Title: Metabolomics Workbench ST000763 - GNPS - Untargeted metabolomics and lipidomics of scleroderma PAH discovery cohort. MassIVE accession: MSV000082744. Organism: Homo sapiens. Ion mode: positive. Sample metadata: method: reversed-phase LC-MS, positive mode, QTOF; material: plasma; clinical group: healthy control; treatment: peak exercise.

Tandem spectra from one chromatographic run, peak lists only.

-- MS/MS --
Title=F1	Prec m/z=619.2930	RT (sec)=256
No.	m/z	Relative intensity
1	88.1142	0.01
2	117.0097	0.02
3	339.2509	0.01
4	361.1637	0.01
5	473.2848	0.01
6	533.2031	0.02
7	533.2267	0.01
8	563.2343	0.04
9	584.5030	0.01
10	589.2788	0.12
11	589.3096	0.01
12	619.2933	1.00

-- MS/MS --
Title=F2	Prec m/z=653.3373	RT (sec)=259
No.	m/z	Relative intensity
1	245.0936	0.02
2	313.1259	0.02
3	339.1748	0.03
4	353.1839	0.02
5	369.1801	0.02
6	383.1919	0.01
7	391.1044	0.03
8	413.2668	0.02
9	447.1672	0.12
10	470.4578	0.02
11	541.2109	0.03
12	594.4460	0.02
13	597.2772	0.04
14	653.3374	1.00

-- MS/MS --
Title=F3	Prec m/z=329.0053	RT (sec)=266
No.	m/z	Relative intensity
1	80.9759	0.04
2	88.1146	0.03
3	98.9852	1.00
4	102.1309	0.05
5	157.0981	0.04
6	174.9906	0.38
7	176.9896	0.21
8	183.0767	0.03
9	251.0009	0.25
10	252.9981	0.45
11	270.1358	0.03
12	312.1603	0.06
13	312.3272	0.05
14	329.0052	0.96

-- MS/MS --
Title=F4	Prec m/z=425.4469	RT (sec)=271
No.	m/z	Relative intensity
1	59.0622	0.03
2	88.0699	0.02
3	88.1131	1.00
4	89.0625	0.06
5	102.1299	0.12
6	133.0837	0.03
7	239.1506	0.11
8	240.1356	0.02
9	285.2505	0.03
10	340.1884	0.04
11	408.3383	0.06
12	425.4510	0.22

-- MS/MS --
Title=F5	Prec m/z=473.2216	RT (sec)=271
No.	m/z	Relative intensity
1	147.0206	0.13
2	147.1175	0.04
3	165.0305	0.05
4	210.9899	0.04
5	229.0019	0.05
6	305.0336	0.05
7	361.0958	0.12
8	413.2672	0.02
9	417.1597	1.00
10	473.2224	0.48

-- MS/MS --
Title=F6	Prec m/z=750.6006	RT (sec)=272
No.	m/z	Relative intensity
1	88.1136	0.02
2	126.1009	0.02
3	129.0990	0.03
4	163.0741	0.02
5	184.0712	0.09
6	301.1406	0.03
7	343.1588	0.03
8	360.1742	0.04
9	360.3234	0.08
10	413.2658	1.00
11	644.2991	0.09
12	690.4331	0.03
13	733.5363	0.02

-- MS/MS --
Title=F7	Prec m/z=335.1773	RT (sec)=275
No.	m/z	Relative intensity
1	57.0715	0.06
2	149.0246	0.24
3	193.0426	0.06
4	205.0405	0.04
5	213.1599	0.07
6	215.1405	0.04
7	223.0515	0.10
8	228.1453	0.04
9	243.1730	0.14
10	271.2045	0.34
11	277.1353	0.04
12	279.1179	0.13
13	283.1331	0.03
14	335.1775	1.00

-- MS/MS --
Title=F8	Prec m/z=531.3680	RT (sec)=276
No.	m/z	Relative intensity
1	59.0622	0.11
2	119.0813	0.01
3	141.1341	0.05
4	531.3723	1.00

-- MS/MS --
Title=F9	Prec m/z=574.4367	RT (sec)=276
No.	m/z	Relative intensity
1	102.1284	0.26
2	271.2052	0.02
3	279.2292	0.02
4	437.4401	0.02
5	497.3988	0.03
6	501.2732	0.02
7	514.2331	0.02
8	539.4317	0.02
9	557.3175	0.06
10	557.3290	0.02
11	557.3525	0.05
12	557.4479	0.10
13	557.4702	0.02
14	574.4370	1.00

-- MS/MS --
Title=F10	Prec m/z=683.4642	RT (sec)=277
No.	m/z	Relative intensity
1	336.1795	0.02
2	454.1299	0.03
3	500.4474	0.04
4	509.1805	0.03
5	510.1901	0.10
6	511.1940	0.15
7	566.2492	0.07
8	567.2517	0.16
9	621.3112	0.04
10	622.3145	0.19
11	623.3156	1.00
12	624.4315	0.07

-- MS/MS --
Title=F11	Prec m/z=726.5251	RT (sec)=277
No.	m/z	Relative intensity
1	102.1270	0.04
2	103.1329	0.04
3	184.0746	0.05
4	355.3222	0.04
5	372.3416	0.04
6	621.3036	0.08
7	643.2852	0.08
8	644.2964	1.00
9	685.2309	0.65

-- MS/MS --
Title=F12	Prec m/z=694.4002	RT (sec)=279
No.	m/z	Relative intensity
1	74.0982	0.12
2	184.0743	0.01
3	509.1863	0.02
4	565.2502	0.01
5	579.5337	0.12
6	621.3077	0.13
7	694.3969	1.00

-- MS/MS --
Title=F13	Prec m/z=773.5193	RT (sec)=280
No.	m/z	Relative intensity
1	153.1024	0.04
2	153.1375	0.02
3	175.1103	0.01
4	184.0729	0.07
5	191.1423	0.15
6	219.1744	0.67
7	622.2995	0.03
8	622.3250	0.02
9	700.4355	0.03
10	756.4608	0.03
11	756.4958	0.10
12	773.5239	1.00

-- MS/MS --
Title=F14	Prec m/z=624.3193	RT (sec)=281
No.	m/z	Relative intensity
1	223.0520	0.02
2	224.0559	0.02
3	280.1199	0.02
4	336.1818	0.02
5	337.1853	0.02
6	454.1244	0.02
7	455.1293	0.04
8	456.1315	0.04
9	510.1907	0.03
10	511.1925	0.14
11	512.1953	0.20
12	567.2577	0.05
13	568.2565	0.16
14	624.3198	1.00

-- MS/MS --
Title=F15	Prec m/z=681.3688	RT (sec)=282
No.	m/z	Relative intensity
1	215.1434	0.03
2	223.0526	0.06
3	271.2063	0.08
4	279.1152	0.09
5	335.1775	0.13
6	397.0606	0.03
7	453.1230	0.13
8	509.1843	0.35
9	565.2467	0.42
10	621.3075	1.00
11	622.3162	0.03
12	681.3715	0.10

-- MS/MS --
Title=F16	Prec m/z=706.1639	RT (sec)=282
No.	m/z	Relative intensity
1	86.0979	0.40
2	184.0719	0.10
3	223.0650	0.11
4	335.1854	0.11
5	357.0597	0.18
6	373.1036	0.17
7	414.2938	0.16
8	415.2999	0.16
9	621.3071	0.88
10	645.3078	0.24
11	646.2104	0.15
12	646.2767	0.19
13	646.3054	1.00
14	671.5384	0.10

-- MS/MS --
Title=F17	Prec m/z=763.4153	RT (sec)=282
No.	m/z	Relative intensity
1	143.1183	0.33
2	143.1547	1.00
3	616.1696	0.03
4	621.3183	0.08
5	622.3085	0.03
6	643.2917	0.11
7	703.2755	0.03
8	703.3024	0.19
9	721.3282	0.04
10	722.2585	0.07
11	763.4178	0.30

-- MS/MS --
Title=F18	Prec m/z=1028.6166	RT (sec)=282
No.	m/z	Relative intensity
1	391.2829	0.02
2	509.1852	0.05
3	565.2443	0.09
4	621.3090	1.00
5	638.3362	0.36
6	1028.6149	0.13

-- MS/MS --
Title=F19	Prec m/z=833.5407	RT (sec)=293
No.	m/z	Relative intensity
1	219.1747	0.19
2	220.1787	0.01
3	324.1198	0.02
4	380.1831	0.04
5	414.2646	0.02
6	415.2760	0.02
7	486.2196	0.03
8	542.2910	0.09
9	598.3464	0.14
10	648.3228	0.03
11	704.3914	0.05
12	760.4534	0.14
13	816.5145	0.52
14	833.5409	1.00

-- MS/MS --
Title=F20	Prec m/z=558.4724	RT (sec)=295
No.	m/z	Relative intensity
1	88.1138	0.19
2	151.1009	0.03
3	168.1537	0.02
4	372.2357	0.05
5	397.3181	0.02
6	411.8328	0.02
7	413.2623	0.06
8	498.2608	0.02
9	505.4240	0.02
10	523.4197	0.04
11	541.3851	0.07
12	541.4188	0.04
13	541.4533	0.03
14	558.4692	1.00

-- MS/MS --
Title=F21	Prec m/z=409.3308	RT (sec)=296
No.	m/z	Relative intensity
1	71.0893	0.03
2	149.0235	1.00
3	150.0267	0.46
4	163.0787	0.03
5	165.0916	0.03
6	167.0342	0.15
7	168.0369	0.05
8	179.1077	0.03
9	262.1537	0.05
10	279.1622	0.03
11	280.1657	0.15
12	307.2255	0.03
13	392.2915	0.85
14	409.3342	0.22

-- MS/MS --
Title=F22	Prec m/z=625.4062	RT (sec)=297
No.	m/z	Relative intensity
1	88.1176	0.02
2	105.0691	0.12
3	119.0843	0.01
4	119.0974	0.02
5	429.3772	0.04
6	445.3824	0.03
7	446.3569	0.03
8	486.1949	0.04
9	505.3943	0.03
10	506.3890	0.06
11	565.3563	0.05
12	590.3146	0.06
13	593.4977	0.06
14	625.4113	1.00

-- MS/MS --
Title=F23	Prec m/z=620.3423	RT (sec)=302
No.	m/z	Relative intensity
1	133.0859	0.03
2	184.0365	0.03
3	335.1062	0.04
4	368.0865	0.41
5	368.1169	0.03
6	491.2831	0.05
7	525.2186	0.16
8	537.2639	0.06
9	555.2435	0.05
10	555.2739	0.18
11	585.3224	0.08
12	603.3301	0.05
13	603.4227	0.03
14	620.3336	1.00

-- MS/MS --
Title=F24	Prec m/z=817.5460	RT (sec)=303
No.	m/z	Relative intensity
1	163.1104	0.05
2	179.1066	0.03
3	219.1744	0.16
4	364.1871	0.04
5	470.2268	0.07
6	526.2866	0.09
7	576.2690	0.07
8	632.3314	0.17
9	688.3951	0.46
10	713.4897	0.05
11	744.4581	0.20
12	757.5293	0.03
13	800.5186	0.13
14	817.5486	1.00

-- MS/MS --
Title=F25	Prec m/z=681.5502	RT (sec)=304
No.	m/z	Relative intensity
1	331.1306	0.02
2	335.1737	0.01
3	433.1524	0.01
4	468.4716	0.02
5	474.4686	0.01
6	492.4720	0.02
7	498.4836	0.10
8	509.1787	0.02
9	565.2447	0.03
10	621.3081	0.18
11	622.4724	0.32
12	639.3146	0.06
13	664.4698	0.01
14	681.5493	1.00

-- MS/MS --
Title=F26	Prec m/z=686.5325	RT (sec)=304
No.	m/z	Relative intensity
1	184.0713	0.36
2	295.1296	0.02
3	474.4454	0.05
4	514.4514	0.15
5	514.4717	0.07
6	626.2994	0.04
7	638.4477	0.40
8	639.4411	0.05
9	645.3042	0.03
10	675.5405	1.00
11	676.5506	0.08
12	686.5293	0.27

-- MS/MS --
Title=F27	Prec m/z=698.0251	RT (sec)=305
No.	m/z	Relative intensity
1	146.9814	0.03
2	475.4635	0.02
3	514.4570	0.60
4	515.4638	0.59
5	638.1472	0.10
6	638.1811	0.03
7	638.4504	0.92
8	639.4525	1.00
9	698.0244	0.21

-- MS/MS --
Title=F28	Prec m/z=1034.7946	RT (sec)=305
No.	m/z	Relative intensity
1	413.2621	0.25
2	414.2674	0.19
3	514.4503	0.10
4	638.4495	0.20
5	643.2775	0.34
6	643.3150	0.06
7	643.3301	0.06
8	644.2645	0.08
9	644.2899	0.27
10	644.3295	0.07
11	697.5164	1.00
12	698.5084	0.13
13	698.5374	0.13
14	1034.7983	0.25

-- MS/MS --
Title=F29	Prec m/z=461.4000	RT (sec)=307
No.	m/z	Relative intensity
1	131.0845	0.03
2	137.0962	0.04
3	153.0955	0.02
4	177.0909	0.06
5	191.1423	0.03
6	373.3036	0.04
7	385.3589	0.03
8	411.3551	0.02
9	419.3455	0.07
10	419.3727	0.02
11	429.3768	0.23
12	443.3740	0.05
13	443.4179	0.04
14	461.4056	1.00

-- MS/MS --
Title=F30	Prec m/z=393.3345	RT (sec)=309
No.	m/z	Relative intensity
1	57.0728	0.04
2	71.0869	0.04
3	113.1327	0.03
4	114.1359	0.02
5	149.0228	1.00
6	150.0263	0.92
7	151.0284	0.59
8	167.0345	0.13
9	168.0371	0.13
10	169.0391	0.09
11	262.1550	0.03
12	263.1539	0.03
13	280.1617	0.08
14	281.1636	0.12
